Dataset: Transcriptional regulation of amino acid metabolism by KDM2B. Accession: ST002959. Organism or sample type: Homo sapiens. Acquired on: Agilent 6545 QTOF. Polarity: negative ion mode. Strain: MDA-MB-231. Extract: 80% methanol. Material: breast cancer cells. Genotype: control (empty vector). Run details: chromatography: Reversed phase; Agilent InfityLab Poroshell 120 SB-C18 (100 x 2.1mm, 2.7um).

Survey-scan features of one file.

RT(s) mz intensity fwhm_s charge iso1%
1132 238.036 6.5e4 29 - -
1132 330.048 5.4e4 40 - -
1132 110.984 5.2e4 20 - -
1133 196.985 6.9e4 32 - -
1133 146.011 4.2e4 12 - -
1133 238.996 5.2e4 29 - -
1133 357.041 4.0e4 21 - -
1135 293.045 7.8e4 31 - -
1136 317.072 3.8e4 8 - -
1137 287.039 6.2e4 26 - -
1137 212.997 3.9e4 11 - -
1138 333.037 6.1e4 18 - -
1138 252.994 4.6e4 40 - -
1140 144.991 8.1e4 23 - -
1141 134.864 5.1e4 36 - -
1142 201.931 1.1e5 22 - -
1142 170.990 7.4e4 52 - -
1143 132.867 8.0e4 45 - -
1143 590.928 5.0e4 36 - -
1144 207.029 7.7e4 32 - -
1144 222.984 7.4e4 26 - -
1144 524.929 5.1e4 21 - -
1144 292.049 1.1e5 36 - -
1148 206.033 5.7e4 23 - -
1150 291.052 6.2e4 22 - -
1151 190.018 6.9e4 43 - -
1152 102.955 5.6e4 16 - -
1154 426.022 1.5e5 39 1 12
1157 173.045 4.7e4 26 - -
1158 138.984 5.3e4 63 - -
1158 403.555 7.5e4 36 2 33
1159 247.045 5.6e4 13 - -
1162 176.935 1.0e5 7 - -
1163 402.994 7.1e4 48 - -
1163 383.052 4.0e4 34 - -
1164 382.551 1.4e5 40 - -
1167 209.028 4.9e4 56 - -
1168 189.018 5.7e4 15 - -
1168 581.931 4.2e4 40 - -
1169 234.025 9.2e4 44 - -
1169 221.946 6.7e4 31 - -
1171 442.018 6.1e4 55 - -
1174 235.022 7.5e4 44 - -
1175 188.022 4.7e4 44 - -
1175 203.034 4.7e4 9 - -
1176 189.018 5.7e4 12 - -
1178 206.972 3.9e4 16 - -
1182 165.020 1.5e5 122 - -
1182 163.041 1.1e5 93 - -
1182 178.977 4.9e4 37 - -
1186 189.018 4.9e4 4 - -
1187 98.954 1.3e5 58 - -
1189 193.016 6.4e4 78 - -
1193 604.905 5.3e4 121 - -
1196 289.058 9.7e4 106 - -
1198 521.984 1.1e5 119 - -
1199 567.915 1.5e5 88 - -
1204 506.991 6.4e4 89 1 30
1214 116.927 9.4e4 5 - -
1217 174.008 6.4e4 48 - -
1218 135.009 4.4e4 64 - -
1221 170.940 3.9e4 113 - -
1233 174.044 7.3e4 4 - -
1235 197.939 4.3e4 292 - -
1235 174.008 6.2e4 2 - -
1240 174.008 7.2e4 3 - -
1245 174.008 6.5e4 6 - -
1248 192.928 6.0e4 3 - -
1253 174.044 7.4e4 18 - -
1257 205.052 4.1e4 4 - -
1262 174.008 6.7e4 3 - -
1264 192.928 5.7e4 3 - -
1278 193.016 4.7e4 16 - -
1282 192.928 5.8e4 10 - -
1287 116.927 1.5e5 514 - -
1289 174.044 8.4e4 166 - -
1292 193.016 4.6e4 10 - -
1293 103.039 6.0e4 126 - -
1301 180.899 1.3e5 12 - -
1301 136.908 6.5e4 12 - -
1301 102.947 6.0e4 5 - -
1301 182.896 3.8e4 12 - -
1303 132.867 5.3e4 32 - -
1305 193.015 5.5e4 13 - -
1312 162.985 5.5e4 9 - -
1317 103.039 5.8e4 18 - -
1323 180.899 2.0e5 24 - -
1323 136.908 8.5e4 24 - -
1323 123.945 6.7e4 159 - -
1323 182.896 5.3e4 23 - -
1323 163.041 4.7e4 4 - -
1323 170.870 3.8e4 16 - -
1324 102.947 8.0e4 16 - -
1324 194.923 4.4e4 19 - -
1326 192.928 1.0e5 26 - -
1328 207.931 2.1e5 172 - -
1355 192.928 6.6e4 15 - -
1357 162.985 5.5e4 12 - -
1370 165.020 6.7e4 12 - -
1377 162.985 6.5e4 68 - -
1383 193.015 4.7e4 26 - -
1385 164.926 6.8e4 8 - -
1387 192.928 4.9e4 12 - -
1389 165.020 6.6e4 10 - -
1391 164.926 6.7e4 5 - -
1397 165.020 7.2e4 11 - -
1420 165.020 7.1e4 34 - -
1431 207.931 1.5e5 43 - -
1438 193.015 5.2e4 114 - -
1445 165.020 7.1e4 33 - -
1445 103.039 6.5e4 212 - -
1447 174.044 7.3e4 23 - -
1458 207.836 1.4e5 4 - -
1463 207.931 1.5e5 47 - -
1478 164.926 6.3e4 5 - -
1483 165.020 6.6e4 12 - -
1490 164.926 7.4e4 20 - -
1505 162.985 6.7e4 77 - -
1509 207.836 1.7e5 8 - -
1509 192.928 5.3e4 5 - -
1527 207.836 1.8e5 8 - -
1529 192.928 5.8e4 14 - -
1530 165.020 7.1e4 36 - -
1541 162.985 6.6e4 128 - -
1542 164.926 6.7e4 4 - -
1548 193.015 4.8e4 15 - -
1551 192.928 7.5e4 8 - -
1551 182.896 4.8e4 12 - -
1551 170.870 3.8e4 8 - -
1552 207.836 1.9e5 6 - -
1552 102.947 6.5e4 6 - -
1573 193.015 4.8e4 24 - -
1583 165.020 7.0e4 60 - -
1586 136.908 9.7e4 19 - -
1586 123.945 7.9e4 19 - -
1586 182.896 6.5e4 16 - -
1587 207.836 2.3e5 8 - -
1587 102.947 8.3e4 14 - -
1587 170.870 4.4e4 14 - -
1588 336.859 3.9e4 10 - -
1589 180.899 2.1e5 19 - -
1589 211.873 4.7e4 15 - -
1612 164.926 6.9e4 33 - -
1615 165.020 6.6e4 8 - -
1619 103.039 5.9e4 45 - -
1620 174.044 7.6e4 288 - -
1632 193.015 5.0e4 39 - -
1636 165.020 7.1e4 7 - -
1643 180.899 1.8e5 40 - -
1643 136.908 8.1e4 39 - -
1643 165.020 6.7e4 27 - -
1643 182.896 5.3e4 82 - -
1644 192.928 8.6e4 37 - -
1644 102.947 7.6e4 12 - -
1650 207.836 1.9e5 7 - -
1658 164.926 6.9e4 9 - -
1659 207.931 1.9e5 10 - -
1661 102.947 5.4e4 6 - -
1671 165.020 6.7e4 11 - -
1674 207.931 1.7e5 7 - -
1679 193.015 4.9e4 5 - -
1681 207.836 1.8e5 4 - -
1681 164.926 6.6e4 5 - -
1683 192.928 4.5e4 5 - -
1685 162.985 6.1e4 75 - -
1687 164.926 6.7e4 7 - -
1695 193.015 4.5e4 9 - -
1702 192.928 5.5e4 27 - -
1715 193.015 5.1e4 84 - -
1716 207.836 1.6e5 4 - -
1718 165.020 6.8e4 19 - -
1737 117.018 1.0e5 32 - -
1739 164.926 7.5e4 36 - -
1744 174.008 6.0e4 3 - -
1746 207.836 1.3e5 4 - -
1749 174.044 6.3e4 3 - -
1750 174.008 5.4e4 2 - -
1753 207.836 1.4e5 4 - -
1766 207.836 1.4e5 4 - -
1767 164.926 6.8e4 13 - -
1771 207.931 1.4e5 6 - -
1777 207.836 1.4e5 3 - -
1781 165.020 6.6e4 3 - -
1782 103.039 6.4e4 133 - -
1785 164.926 6.7e4 2 - -
1786 207.931 1.4e5 8 - -
1789 207.836 1.4e5 5 - -
1789 165.020 6.9e4 3 - -
1789 164.926 7.0e4 5 - -
1791 174.008 5.5e4 5 - -
